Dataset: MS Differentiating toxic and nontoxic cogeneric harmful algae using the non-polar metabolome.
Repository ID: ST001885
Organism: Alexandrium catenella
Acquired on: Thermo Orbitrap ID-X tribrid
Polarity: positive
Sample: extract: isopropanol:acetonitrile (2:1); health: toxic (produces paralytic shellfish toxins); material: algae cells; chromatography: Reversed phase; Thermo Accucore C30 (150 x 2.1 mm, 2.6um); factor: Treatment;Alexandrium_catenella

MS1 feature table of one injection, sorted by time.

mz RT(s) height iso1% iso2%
518.478 256 5.6e5 27 -
775.533 257 3.4e6 47 13
1094.844 257 3.3e6 70 27
604.494 257 2.7e6 35 8
708.556 257 2.6e6 39 13
685.480 257 2.4e6 50 10
798.609 257 7.6e5 49 13
768.635 258 3.0e6 52 13
602.514 258 1.9e6 42 10
810.573 258 1.6e6 51 13
827.599 258 9.8e5 47 13
624.496 258 6.5e5 55 10
1260.767 259 1.3e6 80 26
554.478 259 7.9e5 34 -
584.504 259 7.2e5 51 8
970.682 259 6.4e5 60 20
832.555 259 5.2e5 51 30
416.373 259 5.8e5 26 -
668.619 261 9.5e5 40 10
680.557 261 1.2e6 44 12
635.499 261 6.4e5 33 -
722.605 262 7.2e5 43 11
657.481 262 6.3e5 48 -
757.552 263 6.7e5 62 -
726.599 263 5.8e5 50 14
935.553 263 5.7e5 74 18
751.470 263 5.4e5 55 16
894.682 264 2.2e6 59 21
436.342 264 1.5e6 - -
478.389 264 1.1e6 - -
800.588 264 8.2e5 52 14
792.590 264 1.1e6 60 -
1002.739 265 6.5e5 76 30
592.650 266 1.7e6 38 10
677.619 266 6.1e5 48 -
960.692 266 5.3e5 75 19
1147.909 266 1.4e6 80 36
608.525 266 1.1e6 48 14
563.467 266 7.9e5 44 -
545.456 266 6.9e5 - -
492.405 266 6.3e5 - -
569.435 267 1.8e6 41 11
635.572 267 1.1e6 43 -
932.661 267 8.0e5 58 -
1174.956 267 9.4e5 80 41
1180.021 267 8.1e5 90 29
1106.823 267 5.8e5 - -
577.519 268 2.0e6 37 -
749.533 268 1.6e6 43 -
920.697 268 9.9e5 58 18
494.566 268 7.1e5 43 -
825.549 269 3.8e6 55 15
603.535 269 2.9e6 47 9
775.549 269 2.8e6 45 14
771.573 269 1.9e6 - -
692.559 269 1.1e6 33 -
612.496 269 4.7e6 44 7
1098.714 269 3.0e6 62 23
797.530 269 2.6e6 46 11
593.525 269 1.6e6 33 -
771.515 269 1.3e6 44 -
788.589 269 1.1e6 53 14
1176.886 269 9.3e5 74 33
656.525 269 6.5e5 - -
638.583 269 6.1e5 35 -
879.636 269 6.1e5 44 -
851.564 270 2.8e6 72 18
615.507 270 6.4e5 - -
1103.670 270 5.0e5 - -
820.607 270 4.9e5 - -
964.666 270 4.9e5 82 -
590.476 270 8.8e5 54 -
944.718 270 8.0e5 41 -
823.589 270 6.5e5 46 -
965.600 270 5.7e5 77 31
922.677 270 4.7e5 65 -
668.525 271 4.7e5 54 -
609.449 272 1.9e6 47 -
369.352 272 1.4e6 - -
1221.924 272 9.7e5 86 33
657.520 272 5.8e5 66 -
1247.940 272 2.6e6 82 42
285.242 272 1.7e6 17 -
595.472 272 1.4e6 48 -
651.439 272 1.2e6 39 -
725.518 272 9.3e5 49 -
173.448 272 6.3e5 - -
1099.674 272 6.0e5 65 26
824.090 272 5.8e5 - -
864.586 272 5.5e5 48 -
682.540 272 4.7e5 - -
850.617 273 4.1e6 53 15
720.562 273 3.6e6 50 12
613.483 273 2.8e6 48 14
1463.092 273 6.5e5 74 -
854.650 273 5.5e5 66 -
750.586 273 6.6e5 39 -
800.604 274 4.4e6 55 17
814.620 274 2.7e6 63 15
772.573 274 2.3e6 58 -
786.588 274 1.8e6 58 -
1060.802 274 1.1e6 63 -
848.588 274 8.1e5 42 -
872.604 274 7.6e5 57 -
371.316 274 7.3e5 - -
1102.849 274 6.7e5 70 -
660.577 274 4.9e5 55 -
424.451 275 3.5e6 34 5
756.598 275 1.3e6 51 13
691.523 275 4.8e5 - -
671.497 275 1.2e6 49 12
737.623 275 6.4e5 28 -
667.598 275 5.2e5 36 -
1364.008 275 4.8e5 94 68
694.573 276 3.1e6 39 11
649.515 276 2.1e6 48 9
905.698 276 4.7e5 - -
610.184 277 2.7e6 30 25
774.609 277 2.6e6 51 13
638.583 277 1.3e6 46 9
593.525 277 1.8e6 39 11
736.620 277 1.7e6 46 11
615.507 277 1.1e6 41 10
750.636 277 8.2e5 45 15
906.702 277 5.6e5 59 -
754.619 278 2.8e6 43 11
680.630 278 5.9e5 60 -
1134.640 278 4.7e5 90 38
656.525 278 1.5e6 39 7
772.594 279 1.7e6 45 12
806.614 279 8.1e5 53 13
797.589 279 1.3e6 47 16
732.556 281 1.3e6 49 12
450.467 281 1.1e6 37 -
550.629 282 4.9e6 42 9
958.734 282 6.1e5 67 33
649.588 282 3.2e6 47 8
705.651 282 9.7e5 - -
706.654 282 7.1e5 23 -
1042.792 282 5.8e5 74 27
691.635 283 2.0e6 47 12
762.573 283 1.5e6 45 -
1208.052 283 1.1e6 79 36
1230.034 283 9.7e5 79 42
535.433 283 3.4e6 32 5
1138.956 283 2.1e6 78 33
530.478 283 8.0e5 34 -
958.677 283 7.8e5 56 -
780.577 283 6.6e5 60 -
949.605 283 5.7e5 52 -
986.708 283 5.5e5 65 -
831.604 283 4.9e5 92 -
705.518 283 4.7e5 91 -
1047.877 284 2.9e6 68 26
1028.755 284 7.8e5 81 30
413.266 284 6.1e5 - -
1057.000 284 5.0e5 78 54
1042.771 284 4.8e5 85 35
942.739 284 6.4e5 - -
556.605 284 5.4e5 - -
987.904 285 9.1e5 84 24
843.755 285 7.1e5 56 20
1156.838 285 4.9e5 83 42
788.588 286 1.3e6 43 11
526.567 286 9.5e5 30 -
498.536 286 3.4e6 36 5
475.460 286 2.4e6 27 5
993.053 286 1.3e6 56 29
497.515 286 9.9e5 32 -
880.666 286 8.8e5 75 26
687.496 286 6.5e5 - -
1007.069 286 5.0e5 68 -
611.465 286 4.7e5 41 -
814.604 287 6.1e5 57 -
927.930 287 4.8e5 71 21
682.541 288 2.4e6 54 10
606.509 288 1.5e6 43 -
936.661 288 8.4e5 45 20
1203.029 288 1.0e6 75 36
806.591 288 7.8e5 58 -
566.598 289 9.8e5 - -
1102.849 289 8.6e5 65 37
580.614 289 7.9e5 39 -
616.551 289 5.4e5 - -
1137.906 289 4.7e5 69 50
1583.144 289 2.0e6 121 56
479.494 290 3.6e6 30 7
1141.940 290 1.7e6 78 42
792.606 290 9.2e5 - -
173.448 290 7.5e5 - -
1385.977 290 4.7e5 - -
632.525 291 2.8e6 43 11
1398.989 291 1.8e6 100 51
173.449 291 6.9e5 - -
706.496 291 6.4e5 - -
721.507 291 1.0e6 - -
1325.899 291 5.1e5 108 -
1347.882 292 4.6e6 94 50
736.543 292 4.5e6 58 14
1369.938 292 1.1e6 - -
